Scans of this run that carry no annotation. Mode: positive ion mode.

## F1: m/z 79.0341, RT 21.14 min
63.9979 , 100 | 62.9901 , 4 | 62.0187 , 8 | 61.0108 , 35

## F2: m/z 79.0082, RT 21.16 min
63.9979 , 100 | 62.9901 , 4 | 62.0187 , 8 | 61.0108 , 35

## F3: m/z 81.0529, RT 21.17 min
81.0528 , 29 | 65.9937 , 100 | 64.9859 , 3 | 64.0145 , 9 | 63.0067 , 36

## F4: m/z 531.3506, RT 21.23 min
531.3499 , 66 | 495.8422 , 30 | 495.3405 , 100 | 327.1003 , 8

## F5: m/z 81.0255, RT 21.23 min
65.9937 , 100 | 64.9859 , 4 | 64.0144 , 9 | 63.0066 , 35

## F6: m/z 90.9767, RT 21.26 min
87.0082 , 23 | 80.7872 , 23 | 78.5628 , 23 | 71.3397 , 20 | 65.2950 , 24 | 65.0388 , 100 | 58.4486 , 22 | 57.8543 , 22

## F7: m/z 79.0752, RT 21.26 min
63.9979 , 100 | 62.9901 , 4 | 62.0186 , 8 | 61.0108 , 34

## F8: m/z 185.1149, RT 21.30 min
185.1151 , 100 | 180.9816 , 4 | 170.1088 , 4 | 157.1015 , 5 | 143.0861 , 6 | 139.0422 , 11

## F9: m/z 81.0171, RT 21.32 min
81.0172 , 100 | 65.9937 , 59 | 64.9859 , 2 | 64.0145 , 5 | 63.0066 , 21

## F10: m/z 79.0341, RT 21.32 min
63.9979 , 100 | 62.9902 , 4 | 62.0187 , 8 | 61.0109 , 35

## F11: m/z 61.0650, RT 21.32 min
61.0844 , 13 | 61.0651 , 100 | 61.0399 , 4 | 61.0109 , 52

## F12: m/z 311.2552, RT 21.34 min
311.2559 , 100 | 142.9387 , 3 | 139.9891 , 2 | 123.1169 , 1 | 113.9902 , 1 | 109.1010 , 2 | 108.0386 , 1 | 97.9879 , 1 | 97.1013 , 2 | 95.0855 , 1
85.1013 , 1 | 83.0857 , 2 | 75.0046 , 1 | 71.0856 , 3 | 62.9818 , 2 | 57.0702 , 3

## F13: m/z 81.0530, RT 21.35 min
81.0528 , 32 | 65.9937 , 100 | 64.9859 , 4 | 64.0145 , 8 | 63.0066 , 36

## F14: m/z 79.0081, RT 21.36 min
63.9979 , 100 | 62.9901 , 4 | 62.0187 , 8 | 61.0109 , 33

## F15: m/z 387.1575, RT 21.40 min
387.1580 , 100 | 285.0111 , 1 | 207.0918 , 1 | 91.0575 , 1

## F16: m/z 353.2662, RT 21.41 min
353.2665 , 100 | 308.2953 , 9 | 297.0780 , 6 | 208.9476 , 6 | 149.9520 , 5 | 123.1043 , 6 | 90.9767 , 8 | 87.9693 , 5 | 58.9482 , 5

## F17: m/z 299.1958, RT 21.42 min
299.1966 , 100 | 289.1144 , 2 | 284.9379 , 2 | 282.7314 , 2 | 221.9775 , 2 | 164.8871 , 2 | 101.0997 , 2 | 74.0245 , 2 | 63.0914 , 2

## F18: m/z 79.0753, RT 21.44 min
63.9979 , 100 | 62.9901 , 4 | 62.0187 , 8 | 61.0109 , 34

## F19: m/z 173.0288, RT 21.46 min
173.0292 , 25 | 159.0134 , 100 | 156.9980 , 4 | 144.9977 , 10 | 130.9821 , 9 | 116.9665 , 5 | 111.0444 , 3

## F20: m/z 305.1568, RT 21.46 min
305.1569 , 100 | 202.9628 , 1 | 179.9391 , 1 | 91.0080 , 1 | 76.9764 , 1 | 68.0836 , 1

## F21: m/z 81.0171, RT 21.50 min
81.0172 , 100 | 65.9937 , 62 | 64.9859 , 2 | 64.0145 , 5 | 63.0066 , 22

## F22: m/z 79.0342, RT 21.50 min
63.9979 , 100 | 62.9901 , 4 | 62.0187 , 8 | 61.0109 , 34

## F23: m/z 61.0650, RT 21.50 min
61.0844 , 15 | 61.0650 , 100 | 61.0399 , 4 | 61.0109 , 53

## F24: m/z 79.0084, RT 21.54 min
63.9979 , 100 | 62.9901 , 4 | 62.0187 , 9 | 61.0109 , 34

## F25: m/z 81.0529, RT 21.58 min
81.0528 , 33 | 65.9937 , 100 | 64.9859 , 4 | 64.0145 , 8 | 63.0066 , 37

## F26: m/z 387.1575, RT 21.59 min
387.1581 , 100 | 208.8870 , 1 | 207.0921 , 1 | 91.0576 , 1

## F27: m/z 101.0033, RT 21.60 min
70.9074 , 27 | 69.0701 , 34 | 59.0494 , 100

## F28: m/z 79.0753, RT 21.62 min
63.9979 , 100 | 62.9901 , 4 | 62.0187 , 8 | 61.0108 , 34

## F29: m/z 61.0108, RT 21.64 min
61.0843 , 15 | 61.0650 , 100 | 61.0399 , 5 | 61.0109 , 52

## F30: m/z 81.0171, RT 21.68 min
81.0172 , 100 | 65.9937 , 61 | 64.9859 , 2 | 64.0145 , 5 | 63.0067 , 22

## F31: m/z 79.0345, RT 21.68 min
63.9979 , 100 | 62.9901 , 4 | 62.0187 , 8 | 61.0109 , 34

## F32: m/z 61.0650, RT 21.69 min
61.0844 , 14 | 61.0651 , 100 | 61.0399 , 4 | 61.0109 , 49

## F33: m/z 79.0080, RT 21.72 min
63.9979 , 100 | 62.9901 , 4 | 62.0187 , 8 | 61.0109 , 34

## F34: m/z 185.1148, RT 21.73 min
185.1152 , 100 | 139.0424 , 8 | 129.0186 , 6 | 127.8608 , 5 | 122.8416 , 4 | 86.9409 , 5 | 86.9375 , 5 | 86.9195 , 4 | 60.0662 , 4

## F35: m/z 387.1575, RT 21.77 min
387.1579 , 100 | 208.0224 , 1 | 207.0916 , 2 | 193.0647 , 1

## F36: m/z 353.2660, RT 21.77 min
353.2663 , 100 | 308.2952 , 6 | 252.9842 , 6 | 150.9303 , 5 | 115.9965 , 5 | 90.9768 , 7

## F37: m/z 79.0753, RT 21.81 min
63.9979 , 100 | 62.9901 , 4 | 62.0187 , 8 | 61.0109 , 35

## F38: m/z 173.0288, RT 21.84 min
173.0291 , 26 | 159.0135 , 100 | 156.9977 , 7 | 144.9978 , 10 | 130.9821 , 9 | 116.9664 , 5

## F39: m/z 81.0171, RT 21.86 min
81.0171 , 100 | 65.9937 , 60 | 64.9859 , 2 | 64.0145 , 5 | 63.0066 , 22

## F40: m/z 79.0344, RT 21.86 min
63.9979 , 100 | 62.9901 , 4 | 62.0187 , 8 | 61.0108 , 34

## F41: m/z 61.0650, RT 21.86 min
61.0844 , 17 | 61.0651 , 100 | 61.0399 , 4 | 61.0109 , 47

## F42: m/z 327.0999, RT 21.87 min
327.1003 , 100 | 324.1519 , 1 | 295.1681 , 1 | 255.1569 , 2 | 235.7997 , 1 | 198.9651 , 1 | 109.1014 , 3 | 103.9612 , 1 | 95.8655 , 1 | 89.0597 , 2
67.0543 , 3 | 62.9820 , 1 | 57.0700 , 1

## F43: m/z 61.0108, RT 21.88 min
61.0844 , 16 | 61.0650 , 100 | 61.0399 , 4 | 61.0109 , 43

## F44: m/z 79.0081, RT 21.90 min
63.9979 , 100 | 62.9901 , 4 | 62.0187 , 8 | 61.0108 , 33

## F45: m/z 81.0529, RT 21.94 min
81.0529 , 41 | 65.9937 , 100 | 64.9859 , 4 | 64.0145 , 9 | 63.0067 , 35

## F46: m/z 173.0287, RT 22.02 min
173.0292 , 31 | 159.0135 , 100 | 156.9978 , 6 | 155.0707 , 2 | 144.9977 , 9 | 130.9821 , 10 | 116.9665 , 4

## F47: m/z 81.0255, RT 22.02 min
65.9937 , 100 | 64.9859 , 4 | 64.0145 , 9 | 63.0067 , 35

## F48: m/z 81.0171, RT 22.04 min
81.0172 , 100 | 65.9937 , 61 | 64.9859 , 2 | 64.0145 , 5 | 63.0066 , 21

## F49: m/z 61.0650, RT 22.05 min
61.0844 , 16 | 61.0650 , 100 | 61.0399 , 3 | 61.0109 , 43

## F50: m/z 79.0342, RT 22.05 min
63.9979 , 100 | 62.9901 , 4 | 62.0187 , 9 | 61.0109 , 34

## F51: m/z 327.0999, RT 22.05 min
327.1005 , 100 | 255.1574 , 1 | 242.9555 , 1 | 198.9649 , 1 | 143.8607 , 1 | 142.9387 , 1 | 89.0599 , 1 | 85.1014 , 1 | 67.0544 , 1 | 62.9819 , 1
57.0702 , 1

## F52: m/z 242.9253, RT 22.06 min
225.1273 , 32 | 140.0734 , 29 | 106.9507 , 100 | 97.1329 , 29 | 83.0598 , 35

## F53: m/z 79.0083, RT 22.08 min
63.9979 , 100 | 62.9901 , 4 | 62.0187 , 8 | 61.0108 , 33

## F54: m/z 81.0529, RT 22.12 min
81.0529 , 37 | 65.9937 , 100 | 64.9859 , 3 | 64.0145 , 8 | 63.0067 , 36

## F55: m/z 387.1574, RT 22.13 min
387.1579 , 100 | 355.0710 , 1 | 329.1943 , 1 | 327.1006 , 1 | 207.0920 , 4 | 184.7856 , 1 | 91.0577 , 1

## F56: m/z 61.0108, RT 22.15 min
61.0844 , 17 | 61.0651 , 100 | 61.0399 , 4 | 61.0109 , 49

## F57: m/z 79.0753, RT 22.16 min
63.9979 , 100 | 62.9901 , 4 | 62.0187 , 8 | 61.0108 , 34

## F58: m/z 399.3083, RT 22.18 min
399.3085 , 100 | 394.3924 , 1 | 296.2947 , 6 | 287.9703 , 1 | 144.9954 , 1 | 142.9388 , 2 | 88.9675 , 1 | 68.0349 , 1 | 63.9131 , 1

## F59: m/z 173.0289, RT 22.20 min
173.0292 , 27 | 159.0134 , 100 | 156.9978 , 7 | 144.9977 , 10 | 130.9821 , 10 | 116.9664 , 5

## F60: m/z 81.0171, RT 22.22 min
81.0172 , 100 | 65.9937 , 62 | 64.9859 , 2 | 64.0145 , 5 | 63.0067 , 22

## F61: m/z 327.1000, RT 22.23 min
327.1004 , 100 | 255.1570 , 1 | 242.9548 , 1 | 109.1013 , 1 | 89.0597 , 1 | 67.0545 , 1

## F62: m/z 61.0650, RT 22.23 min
61.0844 , 20 | 61.0650 , 100 | 61.0399 , 4 | 61.0109 , 55

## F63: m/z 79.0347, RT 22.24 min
63.9979 , 100 | 62.9901 , 4 | 62.0187 , 8 | 61.0108 , 35

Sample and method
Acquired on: Q Exactive HF
Extract: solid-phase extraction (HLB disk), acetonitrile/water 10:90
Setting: river, Luxembourg monitoring
Method: LC-HRMS Q Exactive HF, positive mode
Material: river surface water
Data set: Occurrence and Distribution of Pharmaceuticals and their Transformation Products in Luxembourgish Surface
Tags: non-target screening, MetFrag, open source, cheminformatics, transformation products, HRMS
